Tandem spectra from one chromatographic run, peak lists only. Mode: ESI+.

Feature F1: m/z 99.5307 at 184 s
87.000=28.0
88.020=28.0
92.106=15.3
95.947=16.0
96.009=100.0

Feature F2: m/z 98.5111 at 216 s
82.967=22.0
87.003=100.0
97.007=80.0

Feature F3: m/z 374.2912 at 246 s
85.032=29.8
140.075=26.2
168.980=23.2
175.046=23.8
221.978=20.2
229.883=22.0
305.009=38.1
331.121=19.6
331.207=32.2
374.290=100.0

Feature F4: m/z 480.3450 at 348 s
104.107=40.9
159.118=3.6
184.071=11.6
185.080=6.9
218.123=4.0
257.121=3.7
437.184=3.6
454.091=3.6
477.789=4.3
480.347=100.0

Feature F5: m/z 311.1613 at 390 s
106.074=23.2
116.960=29.0
185.134=26.1
213.127=37.7
217.123=24.6
225.040=27.5
228.919=21.0
233.081=23.2
269.141=32.6
311.161=100.0

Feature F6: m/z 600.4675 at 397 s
89.056=53.9
131.068=43.9
265.164=54.9
323.717=51.7
336.082=41.7
415.261=78.0
419.723=51.7
488.814=68.1
598.344=41.7
600.463=100.0

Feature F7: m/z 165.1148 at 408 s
97.007=8.9
124.090=53.6
137.060=55.4
142.965=35.7
144.049=100.0
149.073=71.4
165.119=50.0

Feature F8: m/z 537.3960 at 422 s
86.108=9.0
176.150=9.2
250.259=15.1
262.253=26.7
263.254=18.1
264.891=9.0
280.262=15.3
499.310=9.4
518.492=38.7
537.393=100.0

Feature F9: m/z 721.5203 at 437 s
75.895=22.3
97.105=22.3
107.075=21.5
204.043=100.0
291.203=25.2
311.268=19.4
330.268=18.2
537.393=21.9
718.244=19.0
721.524=62.0

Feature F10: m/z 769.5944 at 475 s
184.072=100.0
251.044=13.1
277.125=14.9
361.310=16.1
427.229=15.2
507.365=11.9
713.756=12.5
766.566=15.2
769.591=22.8
769.598=15.8

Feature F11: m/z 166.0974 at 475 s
124.084=29.7
125.060=20.6
125.085=29.7
127.067=3.0
138.105=27.9
147.924=11.5
148.086=29.1
150.063=18.2
166.098=100.0

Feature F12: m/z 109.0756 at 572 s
106.923=2.4
109.077=100.0

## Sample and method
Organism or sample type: Montipora capitata
MS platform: maXis
Method: positive mode LC-MS, maXis
Study: Waiopae Positive LCMS profile
